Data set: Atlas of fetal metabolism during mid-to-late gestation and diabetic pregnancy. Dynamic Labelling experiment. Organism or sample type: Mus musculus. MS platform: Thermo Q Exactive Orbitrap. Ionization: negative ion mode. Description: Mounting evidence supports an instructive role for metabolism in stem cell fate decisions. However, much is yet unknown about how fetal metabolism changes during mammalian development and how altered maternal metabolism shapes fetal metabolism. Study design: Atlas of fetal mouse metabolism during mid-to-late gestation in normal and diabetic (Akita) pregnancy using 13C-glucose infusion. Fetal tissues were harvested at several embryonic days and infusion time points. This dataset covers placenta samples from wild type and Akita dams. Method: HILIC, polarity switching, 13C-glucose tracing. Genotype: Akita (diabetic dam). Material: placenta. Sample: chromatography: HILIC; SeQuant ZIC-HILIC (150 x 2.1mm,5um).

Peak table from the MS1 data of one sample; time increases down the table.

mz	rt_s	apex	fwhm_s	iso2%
274.1402	574	9.0e4	14	-
309.5056	574	8.7e4	14	-
155.9456	574	6.8e4	21	-
174.9534	574	6.4e4	21	-
204.9121	574	5.5e4	52	-
156.9428	574	4.4e4	18	-
233.9232	574	4.3e4	21	-
338.0653	574	3.7e4	14	-
206.9487	574	3.3e4	48	-
220.9351	574	2.9e4	45	-
310.8768	574	2.9e4	41	-
277.9238	574	2.8e4	28	-
991.4877	574	2.7e4	14	-
767.2437	574	2.6e4	34	-
171.9591	574	2.2e4	48	-
991.2869	574	2.2e4	17	-
310.9012	574	2.2e4	18	-
237.9312	574	2.2e4	18	-
868.2910	574	1.9e4	37	-
268.9237	574	1.9e4	41	-
194.9387	574	1.9e4	45	-
400.8669	574	1.7e4	21	-
156.9538	574	1.5e4	18	-
236.9204	574	1.3e4	18	-
260.9280	574	1.1e4	14	-
244.9048	578	5.0e4	55	-
320.8944	578	2.9e4	31	-
337.0432	578	2.9e4	14	-
285.0721	582	1.5e5	14	-
402.0096	582	1.3e5	17	-
210.9712	582	1.1e5	21	-
206.9665	582	8.0e4	17	-
366.9256	582	5.8e4	21	-
287.9525	582	5.2e4	24	-
270.9383	582	3.8e4	27	-
138.9861	582	3.6e4	27	-
209.9750	582	2.8e4	14	-
366.9355	585	1.7e5	13	-
204.9979	585	9.2e4	20	-
313.0031	585	7.9e4	23	-
105.0179	585	7.6e4	20	-
158.0809	585	2.1e4	13	-
244.9514	585	1.9e4	16	-
205.1586	585	1.4e4	254	-
293.5332	588	2.2e5	16	-
288.9585	588	1.8e5	13	-
138.9692	588	1.3e5	17	-
194.9356	588	1.1e5	16	-
649.0982	588	7.9e4	16	-
478.0858	588	7.6e4	13	-
291.0826	588	6.8e4	16	-
96.9613	588	6.7e4	16	-
162.9562	588	6.1e4	27	-
134.9146	588	5.8e4	20	-
308.0471	588	5.7e4	20	-
156.9254	588	5.5e4	13	-
665.0656	588	5.4e4	17	-
116.9815	588	4.7e4	20	-
297.0817	588	4.4e4	13	-
610.0546	588	3.6e4	13	-
390.9803	588	3.4e4	16	-
819.0202	588	3.0e4	16	-
312.8805	588	2.5e4	13	-
374.8977	588	2.2e4	13	-
236.9869	588	2.1e4	16	-
124.9900	588	1.7e4	95	-
461.1582	588	1.4e4	30	-
128.0703	588	1.3e4	64	-
753.0742	591	2.0e5	16	-
338.0477	591	1.6e5	16	-
677.0883	591	1.4e5	16	-
96.9619	591	1.2e5	17	-
775.0567	591	1.1e5	16	-
296.0626	591	7.5e4	13	-
246.9910	591	6.5e4	17	-
851.0416	591	6.0e4	13	-
797.0387	591	5.7e4	16	-
873.0260	591	4.2e4	13	-
318.0933	591	4.0e4	20	-
254.9902	591	3.2e4	13	-
398.0148	591	3.0e4	13	-
154.9641	591	3.0e4	16	-
699.0706	591	2.7e4	20	-
326.0418	591	2.6e4	20	-
296.9209	591	2.3e4	13	-
895.0074	591	2.2e4	13	-
312.8913	591	2.2e4	16	-
126.9035	591	1.6e4	624	-
254.9103	594	1.9e5	13	-
158.9331	594	1.9e5	27	-
330.8911	594	1.9e5	13	-
253.9133	594	1.8e5	13	-
97.9580	594	1.4e5	20	-
238.8904	594	1.1e5	20	-
336.8575	594	9.2e4	13	-
218.9042	594	9.0e4	16	-
176.9322	594	8.3e4	13	-
175.9355	594	8.1e4	13	-
196.9221	594	7.7e4	13	-
218.9432	594	7.2e4	20	-
232.8823	594	5.9e4	13	-
254.9028	594	4.1e4	13	-
925.2317	594	4.1e4	13	-
356.8874	594	4.1e4	13	-
120.9363	594	3.5e4	20	-
331.8904	594	3.2e4	13	-
278.9100	594	3.0e4	13	-
286.0028	594	2.2e4	20	-
332.8877	594	2.0e4	13	-
176.9403	594	2.0e4	13	-
218.9121	594	1.8e4	23	-
307.9848	594	1.4e4	20	-
125.0957	594	1.3e4	429	-
131.0699	594	1.2e4	68	-
260.8725	598	1.9e5	20	-
224.9052	598	1.5e5	27	-
353.0032	598	1.4e5	17	-
319.5653	598	1.1e5	16	-
261.0066	598	5.6e4	13	-
264.8981	598	5.1e4	27	-
236.9107	598	4.6e4	27	-
238.8997	598	4.2e4	27	-
258.8931	598	3.6e4	23	-
260.8819	598	3.3e4	23	-
240.8792	598	2.8e4	20	-
849.2461	598	2.5e4	13	-
199.0057	598	2.4e4	99	-
395.0863	598	2.3e4	17	-
662.1207	598	1.8e4	13	-
273.8985	598	1.7e4	20	-
205.0342	601	5.6e4	17	-
229.0454	601	4.3e4	14	-
173.9561	605	1.4e5	34	-
154.0608	605	4.7e4	41	-
238.9281	605	1.4e4	161	-
162.9589	608	1.8e5	24	-
155.9455	608	1.0e5	34	-
174.9534	608	8.7e4	34	-
224.9147	608	6.5e4	170	-
156.9427	608	6.5e4	31	-
264.9075	608	2.8e4	167	-
158.9426	608	2.1e4	167	-
258.9024	608	1.8e4	167	-
136.9350	608	1.4e4	28	-
236.9204	608	1.3e4	164	-
336.0149	612	8.7e4	17	-
292.8906	612	5.5e4	34	-
773.1951	612	4.3e4	14	-
166.9737	612	3.5e4	27	-
157.0501	612	3.2e4	54	-
929.2968	612	2.7e4	34	-
166.0166	612	2.1e4	14	-
307.1500	612	2.1e4	31	-
307.9941	612	1.2e4	48	-
286.0122	612	1.1e4	31	-
183.0660	612	1.1e4	17	-
275.0167	615	6.9e4	17	-
233.9231	615	5.9e4	31	-
203.0553	615	1.4e4	28	-
329.8948	615	1.0e4	31	-
260.1284	615	9.8e3	24	-
215.0917	615	9.5e3	24	-
648.0315	618	1.6e5	17	-
303.0354	618	9.7e4	17	-
304.5404	618	8.6e4	17	-
220.5038	618	8.5e4	17	-
670.0131	618	7.3e4	17	-
210.9304	618	6.5e4	24	-
629.0597	618	5.6e4	13	-
625.1841	618	5.0e4	13	-
632.0699	618	3.6e4	13	-
310.9010	618	3.4e4	34	-
691.9952	618	2.9e4	13	-
343.0624	618	2.3e4	21	-
196.9276	618	1.8e4	170	-
209.9330	618	1.5e4	17	-
293.8901	618	1.4e4	28	-
287.9106	618	1.3e4	17	-
154.0496	618	1.1e4	24	-
221.0808	618	1.1e4	24	-
83.0124	618	1.1e4	31	-
185.0445	618	9.4e3	28	-
78.9576	622	2.2e5	48	-
504.9415	622	1.8e5	17	-
208.9334	622	1.5e5	24	-
526.9230	622	9.8e4	17	-
286.9111	622	7.6e4	24	-
362.0495	622	5.8e4	17	-
989.3172	622	5.7e4	21	-
463.9971	622	5.0e4	17	-
336.8973	622	4.7e4	184	-
234.9128	622	4.4e4	14	-
288.9081	622	3.6e4	24	-
485.9808	622	2.3e4	14	-
411.0882	622	2.3e4	13	-
507.9612	622	1.6e4	14	-
396.8637	622	1.6e4	27	-
268.9007	622	1.3e4	17	-
240.8885	622	1.3e4	31	-
253.0853	622	1.2e4	38	-
203.0920	622	1.2e4	24	-
85.0281	625	1.8e5	31	-
231.9910	625	7.4e4	38	-
246.9908	625	4.9e4	14	-
548.9051	625	4.7e4	14	-
86.0314	625	3.6e4	27	-
189.0394	625	3.0e4	17	-
323.0274	625	2.4e4	14	-
94.9823	625	1.7e4	24	-
335.9005	625	1.4e4	174	-
356.3859	632	1.1e5	14	-
160.8911	632	3.2e4	37	-
164.8940	632	1.5e4	37	-
220.9174	632	1.4e4	164	-
246.8969	632	1.2e4	23	-
195.0320	635	2.1e5	17	-
147.0284	635	1.3e5	17	10
293.9962	635	1.2e5	17	-
372.9690	635	8.2e4	17	-
130.9971	635	7.2e4	17	-
304.0599	635	6.5e4	17	-
162.8920	635	4.7e4	37	-
156.8934	635	4.1e4	13	-
159.8925	635	3.1e4	34	-
176.0178	635	2.9e4	17	-
161.8926	635	2.4e4	30	-
158.8917	635	1.8e4	30	-
103.0386	635	1.7e4	406	-
142.0859	635	1.4e4	109	-
141.0291	635	1.0e4	13	-
481.9753	639	2.2e5	14	-
234.9824	639	2.2e5	17	-
213.0005	639	2.0e5	17	-
88.0107	639	7.9e4	17	-
230.9852	639	6.6e4	17	-
157.0128	639	6.3e4	17	-
274.9753	639	6.0e4	17	-
340.9464	639	6.0e4	17	-
154.9971	639	4.8e4	17	-
380.9389	639	3.7e4	14	-
402.0096	639	3.5e4	14	-
215.0069	639	2.9e4	14	-
346.0545	639	8.5e3	24	-
175.0234	642	1.2e5	17	-
386.0318	642	2.9e4	13	-
136.8902	642	2.2e4	37	-
134.8932	646	6.3e4	37	-
259.0216	646	6.2e4	20	-
241.0108	646	2.0e4	13	-
94.9823	646	1.9e4	20	-
231.0051	646	9.6e3	133	-
360.9694	649	2.2e5	20	-
345.0074	649	1.5e5	17	-
304.0776	649	1.2e5	13	-
260.8915	649	7.8e4	20	-
240.8697	649	7.0e4	24	-
286.0672	649	6.6e4	13	-
740.1851	649	6.5e4	13	-
238.9092	649	5.9e4	17	-
168.9893	649	5.2e4	17	-
238.8689	649	5.1e4	20	-
234.8711	649	4.7e4	44	-
237.8701	649	4.4e4	24	-
286.9110	649	4.0e4	20	-
363.9795	649	4.0e4	17	-
242.8718	649	3.2e4	37	-
220.8986	649	3.1e4	17	-
354.8940	649	3.0e4	13	-
236.8690	649	2.5e4	37	-
239.8701	649	2.5e4	45	-
264.9511	652	1.0e5	28	-
166.9737	652	3.2e4	24	-
286.9329	652	1.9e4	27	-
370.8701	652	1.8e4	96	-
83.0124	652	8.9e3	34	-
136.9899	652	8.7e3	24	-
213.1484	655	8.6e3	28	-
184.9662	659	2.4e4	548	-
293.8977	659	2.0e4	167	-
426.8580	659	1.4e4	123	-
167.9430	659	9.4e3	55	-
201.1344	662	1.6e5	18	-
294.9027	662	1.0e5	153	-
368.9979	662	5.6e4	14	-
260.1283	662	1.0e4	68	-
280.8813	662	9.5e3	45	-
305.2144	662	8.2e3	31	-
277.9237	666	6.9e4	153	-
198.9353	666	2.2e4	174	-
321.0103	666	1.9e4	170	-
286.9241	666	1.6e4	126	-
116.9315	666	1.4e4	82	-
253.9053	666	1.3e4	116	-
281.9017	666	9.5e3	18	-
229.9342	666	9.4e3	24	-
462.0652	670	7.7e4	14	-
230.5286	670	5.9e4	14	-
237.9311	670	4.0e4	174	-
260.9280	670	2.4e4	468	-
304.8999	670	2.2e4	167	-
286.0123	670	1.0e4	21	-
240.8888	670	1.0e4	89	-
142.0397	670	9.6e3	76	-
274.9241	670	8.1e3	24	-
400.8668	673	5.2e4	130	-
350.8690	673	3.5e4	133	-
416.8406	673	2.5e4	143	-
322.8839	673	1.1e4	45	-
96.0553	676	1.2e4	92	-
329.8947	676	1.1e4	103	-
579.0248	680	1.9e5	17	-
189.1232	680	6.7e4	17	-
402.9934	680	3.8e4	14	-
601.0067	680	2.9e4	14	-
161.0917	680	1.6e4	24	-
244.8738	680	1.4e4	34	-
440.8585	680	1.3e4	96	-
307.9940	680	1.2e4	96	-
178.9094	680	8.2e3	38	-
192.9101	683	1.9e5	52	-
196.9021	683	1.6e5	52	-
114.9326	683	1.6e5	48	-
273.8822	683	1.5e5	48	-
543.9632	683	9.1e4	14	-
350.8591	683	8.6e4	48	15
442.0154	683	8.1e4	17	-
118.9254	683	7.9e4	52	-
176.8940	683	6.8e4	52	-
99.9243	683	6.8e4	52	-
274.8797	683	6.2e4	52	-
565.9450	683	4.8e4	14	-
132.9220	683	4.2e4	422	-
136.9415	683	3.5e4	106	-
270.8877	683	3.3e4	48	-
587.9270	683	3.2e4	14	-
177.9018	683	2.1e4	89	-
178.9017	683	2.0e4	45	-
285.1534	683	1.7e4	14	-
180.0736	683	1.7e4	17	-
343.0098	683	1.5e4	14	-
138.9090	683	1.3e4	28	-
200.1725	683	1.1e4	126	-
337.8970	683	1.0e4	55	-
386.1807	683	9.2e3	34	-
171.0735	687	2.4e4	28	-
282.9099	687	1.5e4	170	-
483.9454	687	1.5e4	116	-
212.0926	687	1.2e4	196	-
237.0982	690	2.0e4	17	-
204.9120	694	9.3e4	419	-
320.8944	694	6.7e4	439	-
360.8867	694	3.1e4	174	-
120.9950	694	1.1e4	82	-
116.9195	694	1.1e4	69	-
189.0401	694	1.1e4	38	-
206.9487	697	6.5e4	389	-
313.9300	697	1.0e4	31	-
172.9913	697	8.2e3	21	-
343.8951	701	2.6e4	130	-
460.8457	701	2.2e4	133	-
359.8694	701	1.3e4	116	-
526.8171	701	1.0e4	110	-
368.8822	701	9.0e3	34	-
244.9048	704	8.4e4	180	-
171.9590	704	4.4e4	337	-
166.9560	704	1.6e4	412	-
116.9224	704	1.4e4	14	-
482.8251	704	1.1e4	41	-
256.9137	704	1.1e4	85	-
326.8505	704	1.1e4	31	-
199.9528	704	7.4e3	41	-
128.0702	707	6.1e4	20	-
187.1439	707	4.6e4	20	-
312.9132	707	3.8e4	136	-
144.9740	707	2.6e4	130	-
290.0283	707	2.1e4	504	-
219.9387	707	1.6e4	406	-
209.0895	707	1.5e4	109	-
183.1013	707	1.3e4	174	-
542.7909	707	1.2e4	116	-
136.8902	711	2.3e4	37	-
178.9017	711	1.9e4	44	-
398.8714	711	1.6e4	133	-
110.9384	711	1.2e4	82	-
153.0907	711	1.1e4	82	-
438.8638	711	1.0e4	110	-
422.8421	711	9.6e3	30	-
139.0750	711	9.0e3	44	-
134.8932	714	5.8e4	41	-
420.8535	714	3.0e4	136	-
358.8791	714	2.8e4	133	-
94.9765	714	2.0e4	30	-
234.9318	714	1.8e4	140	-
116.9229	714	1.5e4	37	-
297.9162	714	1.5e4	394	-
246.8970	714	1.3e4	41	-
122.0314	714	1.2e4	34	-
498.8300	714	1.1e4	68	-
172.9277	714	1.1e4	68	-
310.8766	717	6.1e4	174	-
